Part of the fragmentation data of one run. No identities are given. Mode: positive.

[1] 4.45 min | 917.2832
126.0780   17
173.0157   16
205.0459   21
239.9761   15
256.9652   16
263.1165   63
264.1210   40
285.1026   24
286.1054   32
289.0977   39
332.0901   16
354.9243   18
355.1087   25
359.1401   23
360.1271   17
391.7111   16
402.3351   15
403.1255   25
405.1465   19
419.1552   19
421.1047   17
431.1209   25
433.9439   17
451.1050   18
454.4761   18
463.1465   100
464.1521   37
467.1448   16
477.1392   28
565.9671   30
600.3976   17
677.3985   16
677.9869   39
739.6536   18
789.9890   29
790.2067   18

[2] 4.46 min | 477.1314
135.0452   2
145.0309   3
152.9820   2
153.0523   3
163.0391   10
164.0404   7
167.0258   2
168.0417   2
171.0219   2
187.2321   2
203.0349   5
205.0332   2
218.9989   5
235.8594   2
237.0175   2
243.0166   2
245.7982   2
255.0107   3
256.0281   2
268.9872   2
273.0289   8
288.8886   2
297.0947   3
303.0079   2
303.0841   3
315.0926   3
330.1164   2
346.9123   2
347.0727   26
348.0774   2
363.0424   2
381.0414   4
381.1866   2
390.8332   2
403.3298   2
477.1367   100

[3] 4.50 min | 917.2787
175.9818   22
237.9425   21
250.9179   20
263.1033   34
291.1051   27
297.3698   23
298.0978   22
299.0849   22
306.9284   24
321.9336   22
333.0447   22
355.1193   22
403.0659   27
431.1209   20
431.9615   23
434.4706   23
453.9629   33
463.1416   49
463.2372   20
464.1500   21
465.1390   23
529.0340   25
565.9593   37
592.6782   24
598.9793   25
617.5977   22
657.9670   29
665.1977   26
675.9820   24
677.9785   87
713.4213   23
773.0408   23
778.2013   30
785.9882   23
789.9944   100
802.0502   21

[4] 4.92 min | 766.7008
173.0210   33
177.0620   28
263.1307   15
281.1504   16
289.0611   21
299.0803   35
317.0888   23
329.0524   37
330.0529   18
333.0592   20
340.8188   14
342.2828   19
347.1344   25
360.1063   16
360.7865   14
361.0807   100
361.1457   19
369.1319   27
377.1104   48
389.0779   36
399.0904   43
409.1396   51
411.1656   14
431.1236   58
433.0779   14
447.0912   20
448.0896   17
465.0838   25
489.0835   19
507.0992   14
626.4980   14
662.1419   15
725.3736   17
732.0842   16
747.2461   21
748.2415   15

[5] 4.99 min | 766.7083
173.0205   17
177.0563   10
203.0260   10
226.1405   10
254.8320   10
289.8466   10
298.0222   12
307.0608   10
329.0503   23
329.2317   11
360.0986   10
361.0828   100
362.0831   29
363.0581   21
366.0717   12
371.0849   10
373.1259   12
377.0453   14
378.0762   10
381.0340   10
391.1282   19
392.1285   15
409.1374   24
413.0727   10
415.0612   18
428.4635   14
447.0896   22
463.0786   10
477.1246   11
498.2382   12
514.0891   11
562.1158   11
583.1086   11
593.1748   12
683.1343   10
748.2328   13

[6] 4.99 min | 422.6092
149.0248   11
166.0814   10
177.0533   20
180.1073   10
181.0742   12
185.0759   10
209.0752   20
214.7905   11
216.7786   11
233.1346   12
265.0931   17
277.0916   12
279.0771   20
285.1015   15
289.0605   34
290.0647   36
293.1009   18
301.0995   25
307.0677   23
311.0320   12
329.0941   32
331.1041   18
332.2242   10
339.1049   11
347.0990   11
363.1289   19
365.1051   14
375.0961   43
379.1295   62
380.1373   15
389.1161   20
393.1003   32
397.1397   100
398.1403   19
405.4668   11
407.1233   87

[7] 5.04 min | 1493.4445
176.0898   5
177.0556   56
178.0590   8
182.7922   5
214.9975   5
254.2919   5
277.2457   5
321.0894   9
332.1296   5
339.0951   20
342.3118   5
359.1035   11
360.1134   6
363.1375   8
364.1052   6
377.0510   6
377.1133   33
378.1140   16
391.1298   59
392.1330   11
393.1252   7
398.1695   7
409.1393   100
409.3028   6
410.1383   30
477.1299   5
571.1871   18
572.1938   10
657.4070   6
716.2397   5
747.2362   100
748.2402   37
749.2325   9
750.2687   6
770.1871   5
1016.0110   7

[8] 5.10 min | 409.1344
154.0658   15
165.0554   36
180.0688   26
181.0787   25
182.0828   18
183.0925   16
192.8345   13
209.0656   17
232.0947   14
233.1100   26
234.1127   16
245.1078   53
248.0979   14
257.1014   24
259.0850   25
261.0619   13
261.1065   30
263.0851   14
279.1168   15
285.1012   23
287.0784   19
289.0614   15
289.0999   100
290.1038   33
295.0883   13
304.1159   15
307.1058   17
313.0885   13
359.0992   37
363.1293   27
364.1397   13
380.9027   13
381.1495   26
391.1270   60
392.1249   36
409.1339   16

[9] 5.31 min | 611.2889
114.9168   10
115.9818   13
140.0835   9
144.0832   10
152.0479   9
152.1068   9
156.8962   9
170.1977   12
182.0823   16
190.0821   10
191.0642   12
193.0855   100
195.0927   16
199.2072   10
211.0959   10
212.1270   9
220.1120   9
222.1215   10
226.1260   9
228.0542   10
240.1262   30
254.1403   16
255.1276   10
256.1204   15
266.1326   10
268.1538   21
272.1495   15
273.1487   13
280.1301   9
286.1212   10
332.1590   9
402.2072   10
404.1455   10
428.2989   11
579.2838   19
611.2875   25

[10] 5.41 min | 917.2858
148.1731   19
151.0390   38
165.0634   29
174.7929   26
209.0765   21
227.0875   25
229.9213   21
230.7489   25
245.9196   20
252.0593   24
263.8864   20
267.9987   39
298.0632   22
299.0880   22
321.9171   35
341.9311   28
347.1491   22
350.9605   35
359.1034   21
362.1294   20
391.1251   44
392.1461   31
409.1354   100
460.9906   26
516.7411   20
530.3665   20
543.9742   22
545.9283   22
553.6631   22
565.9547   49
677.9695   47
721.2459   22
789.9955   66
869.2619   25
870.2610   37
906.6568   20

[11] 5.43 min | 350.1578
118.9976   4
144.0832   9
197.9729   5
208.1002   4
233.0827   4
234.1182   6
235.1264   7
236.1282   4
246.1183   4
247.1231   11
248.1340   12
249.1030   4
250.1439   5
250.1701   5
265.1409   6
273.1384   9
274.1437   8
275.1114   4
283.1307   4
284.1348   4
291.1388   4
296.1421   4
297.1517   7
299.1444   6
303.1341   4
304.1399   7
311.1398   7
312.1877   4
315.0568   4
327.1547   6
334.1520   6
335.6537   4
341.1579   9
341.6607   10
342.1561   8
350.1622   100

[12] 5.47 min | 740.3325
96.8552   11
120.9903   8
130.0474   8
151.0408   11
163.0964   8
165.0569   9
179.0739   12
180.0993   12
182.0805   28
183.0844   9
196.0951   13
211.0974   14
221.0602   9
235.1108   9
239.1195   9
240.1264   9
250.1040   9
265.1391   8
267.1325   9
268.1340   10
294.1077   12
298.8816   8
311.1255   21
312.1065   100
313.1073   17
319.8868   9
326.1253   21
351.0798   8
377.1143   8
422.1177   8
433.9808   10
457.6720   12
482.0801   8
500.7422   9
544.2481   10
594.7921   8

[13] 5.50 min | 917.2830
151.0359   61
208.9587   33
237.0190   32
238.0804   35
250.9085   30
271.9491   32
295.0778   31
321.9245   29
339.0977   28
341.9384   35
359.1005   50
377.1106   92
378.1030   32
391.1303   100
392.1345   37
409.1452   82
410.1588   29
417.0461   33
424.9480   31
462.0124   30
493.9644   27
542.3368   35
553.2276   42
565.9573   52
570.9218   29
654.8988   37
677.9807   71
678.7037   50
703.5827   30
720.2258   45
733.4087   34
765.0534   32
769.8834   28
789.9867   61
882.6010   29
917.2873   36

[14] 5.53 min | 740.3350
122.9444   15
130.0519   15
138.0555   8
140.0716   19
147.0343   8
161.0871   9
164.0672   19
166.0865   8
179.0684   9
182.0838   49
183.0857   11
196.0989   23
208.0880   8
220.1439   10
237.1172   8
240.1227   18
268.1311   9
272.9578   8
280.1166   9
287.0847   8
293.1051   9
294.0854   9
307.1793   10
308.1393   8
311.1246   46
312.1088   100
313.1136   41
314.1131   9
326.1350   25
340.1245   8
365.1582   8
390.9902   9
402.1544   9
434.1841   8
484.1276   9
656.6677   10

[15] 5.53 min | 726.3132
122.0962   7
182.0841   28
190.0805   8
199.2492   7
204.9789   9
208.0995   7
211.0962   8
214.9159   10
225.0673   8
227.0693   7
230.0843   9
251.8920   7
254.1015   13
281.7579   10
289.1184   10
297.1096   25
298.0919   100
299.0991   9
302.7375   8
312.1084   21
313.1111   13
313.1521   8
330.8868   7
338.1197   7
339.1672   8
340.1759   8
365.0327   9
384.1998   9
391.9275   7
445.4201   9
463.0143   9
508.4949   7
550.4880   8
567.9442   10
618.4631   8
664.3301   7

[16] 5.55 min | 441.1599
109.0694   10
133.0253   10
140.1471   10
146.1669   11
158.0977   11
163.0381   15
165.0547   100
166.0601   24
181.0703   14
199.0907   26
233.0726   15
247.1270   12
249.0810   11
251.0822   12
267.0862   14
287.0833   16
289.0623   32
289.1010   58
289.1323   11
290.0649   15
290.1020   29
295.0870   10
303.1081   22
307.0696   14
307.0909   15
308.0698   11
313.0960   21
314.1071   18
321.0906   26
329.1288   13
331.1102   15
359.1047   24
363.1391   11
373.1148   17
381.1477   13
391.1317   18

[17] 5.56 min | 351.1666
100.1142   8
129.1448   10
135.9474   8
164.0767   9
178.9514   9
199.2101   8
220.0991   16
228.7431   9
236.0903   10
242.0991   9
244.0971   9
245.1099   18
247.1212   15
259.1237   90
260.1259   17
261.1345   10
262.1547   14
273.1371   13
274.0911   9
274.1445   12
275.1611   8
281.1149   8
287.1183   14
288.1210   20
289.0912   26
289.1240   10
290.1006   12
291.1392   8
302.3051   8
304.1183   8
305.1146   9
307.0820   9
319.1452   100
320.1484   30
321.1234   13
351.1691   75

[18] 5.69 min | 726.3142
120.1534   7
155.0717   7
164.0713   7
165.0673   7
182.0778   25
192.1056   7
196.1069   6
242.1207   6
252.1007   8
253.1168   9
254.1151   7
255.2230   7
273.1389   8
275.2052   8
293.1019   8
294.1046   7
297.1107   21
298.0085   7
298.0912   100
299.0962   15
299.1469   7
301.1088   7
312.1151   12
327.1290   7
351.1630   7
359.1175   7
361.0966   7
368.1387   7
391.1243   7
448.0792   9
449.7026   7
453.1131   10
454.0986   10
484.0535   10
489.0671   8
528.4300   8

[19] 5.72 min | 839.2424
102.0531   2
177.0658   2
178.0869   3
223.7792   2
229.0951   2
240.1078   2
257.7888   2
312.8246   3
327.0854   2
345.1126   2
355.1040   3
361.0779   3
361.1265   2
367.1157   3
377.0319   2
381.1392   3
382.1373   3
382.1893   2
387.1300   15
388.1388   3
391.0649   3
392.1385   2
395.1136   2
409.1434   10
411.1571   2
412.1538   2
421.1099   3
430.9700   2
431.1218   100
431.1805   5
432.1250   29
433.1206   4
465.0980   3
469.5208   2
580.5351   2
682.0784   2

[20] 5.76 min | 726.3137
110.0598   6
150.0446   6
150.1055   6
168.1087   6
179.0621   6
179.1670   5
180.0713   5
182.0826   5
184.1078   6
192.1027   6
197.1086   6
208.0945   6
211.0181   9
212.0892   6
227.1323   6
252.0891   7
254.1042   21
255.1084   7
272.1495   5
280.0500   7
297.1054   10
298.0918   100
299.0970   22
307.1375   6
312.0937   10
314.1215   6
324.1406   5
326.1252   5
363.9803   6
383.1745   6
393.8567   6
395.1019   5
409.2066   5
523.8325   6
533.1435   7
726.3073   6

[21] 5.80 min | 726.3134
108.0459   8
135.0044   6
139.0371   7
152.0381   6
164.0638   6
182.0531   6
184.1024   9
222.1151   6
231.8357   7
239.0827   7
252.1006   7
254.0941   9
272.1200   7
275.1423   7
281.0702   7
293.0916   7
298.0898   100
299.0925   17
300.0868   6
300.1114   10
309.1254   6
310.0885   7
312.1086   17
313.1107   6
314.1074   9
326.1164   6
338.1307   8
351.1621   6
367.0967   7
381.0697   6
409.1784   6
410.1573   7
414.0603   7
420.9697   7
463.8670   6
608.7166   6

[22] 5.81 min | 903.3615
138.0625   9
138.9644   10
144.0832   11
145.0596   10
145.0835   11
146.0874   9
153.0705   10
159.0475   11
161.0719   12
162.0155   9
164.0689   10
165.0515   10
178.0844   10
179.0690   45
180.1012   69
181.1063   10
193.0860   9
208.0940   33
210.1110   10
211.0952   20
212.1211   12
222.1117   14
238.0836   10
240.1226   100
241.1270   12
307.1410   12
308.1324   9
340.1541   16
399.0838   9
400.1302   10
503.1995   10
562.2715   11
580.2429   10
603.4052   11
741.3160   16
903.3632   11

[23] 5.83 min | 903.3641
106.8595   5
112.9897   6
120.0420   6
127.0385   6
128.0612   8
144.0778   6
151.0335   6
152.1190   8
162.0990   6
178.0843   6
179.0724   9
180.1012   31
181.1055   12
194.1129   11
207.1101   5
208.0974   26
209.0989   6
211.1019   18
212.1322   8
222.1096   26
239.9636   5
240.1231   100
256.7449   8
308.1271   6
393.1024   6
402.0753   5
402.1681   15
402.2030   6
403.1767   7
443.7331   5
460.1791   6
463.1414   9
533.1341   7
565.2390   6
741.2940   6
775.3384   6

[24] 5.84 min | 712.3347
162.0408   7
163.0380   8
164.0714   8
171.0998   10
182.1201   8
192.0999   11
208.1052   10
210.1199   9
210.2295   10
214.9830   9
220.9449   10
222.0734   8
238.1019   13
240.0847   13
244.8846   10
249.8051   8
252.1257   8
257.1118   7
263.0756   8
284.1122   100
285.1169   19
286.1176   9
295.0916   9
333.8367   12
359.0959   13
363.1300   13
373.1580   9
377.1205   14
378.1172   9
382.1388   8
399.0201   9
409.1356   12
426.9856   8
463.2369   8
504.2401   11
590.9105   9

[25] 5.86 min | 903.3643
115.1302   7
117.8540   7
141.0533   5
144.0819   10
153.0557   7
162.0943   11
170.0870   6
178.0976   10
179.0712   29
180.1010   49
181.1069   17
182.1121   6
184.0835   7
190.0916   8
197.0798   5
208.0949   65
212.1306   6
220.1025   6
222.1136   18
239.8002   6
239.9944   6
240.1226   100
241.1243   12
249.1041   7
277.0934   6
282.1355   6
323.1547   8
340.1549   12
341.1518   6
391.1346   6
402.1666   19
463.1614   8
502.2066   11
680.8314   7
740.1565   7
903.3698   16

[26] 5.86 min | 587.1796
165.0555   18
174.0622   11
218.8611   12
221.0780   10
224.0681   11
226.0729   22
243.0791   10
249.0576   10
261.0682   11
261.1009   11
277.0618   16
279.0826   21
287.0923   10
288.0871   10
301.0992   23
305.0535   24
309.0623   9
311.0825   10
328.0436   10
329.1260   9
348.0954   11
355.0901   15
356.0983   12
365.1277   10
373.9619   11
375.0966   51
376.0936   16
379.1311   12
393.1099   16
407.1239   100
408.1190   20
411.6701   10
425.1321   44
426.1348   16
427.1603   10
553.2886   11

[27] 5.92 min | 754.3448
119.8437   8
130.0528   18
131.1062   7
139.0770   8
145.0564   7
164.0711   13
170.0912   7
178.0817   6
179.0791   7
180.1060   8
183.7920   7
190.7754   7
196.0979   41
197.0918   7
212.1008   7
232.8338   6
235.0988   9
240.1261   13
284.0208   8
305.3820   7
308.1165   6
323.1237   7
325.1430   25
325.2775   7
325.7838   7
326.1232   100
327.1266   39
328.1388   11
355.1717   7
364.1739   7
377.1123   8
390.1053   7
391.1285   6
543.2506   6
567.1098   7
709.3811   7

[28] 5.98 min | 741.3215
127.0476   4
141.0553   6
152.1076   3
164.0710   10
168.0082   3
178.0881   4
179.0710   8
179.1112   3
180.1016   14
182.0799   26
183.0795   3
190.0829   5
208.0964   20
211.0966   7
212.1345   5
222.1119   5
224.1356   4
240.0779   3
240.1263   24
241.1260   6
267.1330   4
281.1737   3
282.0906   4
289.0882   3
294.0963   6
296.1198   4
311.1271   6
312.1076   100
313.1115   23
314.1122   5
315.1031   4
340.1227   6
340.1490   7
402.1812   5
709.3220   4
741.3274   6

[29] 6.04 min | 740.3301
141.0610   7
149.0637   8
150.0911   6
162.0916   7
166.0884   9
176.8489   8
179.0697   8
180.1031   15
182.0832   34
196.1028   11
207.9762   9
208.0993   17
209.0966   19
210.1114   7
211.0936   11
220.0909   7
222.1141   11
234.1234   6
239.0952   7
240.1244   17
241.1290   13
250.9170   7
267.0972   6
311.1251   9
312.1089   100
313.1131   20
314.1149   10
322.1450   8
326.1178   11
340.1552   14
350.1746   11
351.1612   7
359.1099   7
402.1662   11
529.2310   7
725.3254   7

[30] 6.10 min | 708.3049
133.9474   9
149.0078   9
153.0657   11
153.1371   9
164.0722   41
178.0860   9
182.0808   14
190.0861   14
196.0974   14
232.0510   10
235.1123   24
236.1082   11
239.2367   11
241.0812   11
254.1123   9
261.0845   24
263.0747   10
279.0999   100
280.0907   16
281.1528   10
282.1364   9
283.1496   11
283.1730   9
284.1134   12
293.1121   20
294.0956   77
295.1045   14
308.1113   11
309.1300   10
312.1138   36
351.1602   15
368.9105   10
421.0638   10
444.7402   10
453.7762   9
498.1317   10

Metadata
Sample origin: Psychotria acuminata
MS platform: impact
Preparation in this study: Plant extracts analysed at 10x, 20x or 100x dilution by LC-MS/MS on a Bruker impact QTOF.
Material: plant extract
Dose: 100x dilution
Dataset: Psychotria Plant Extracts
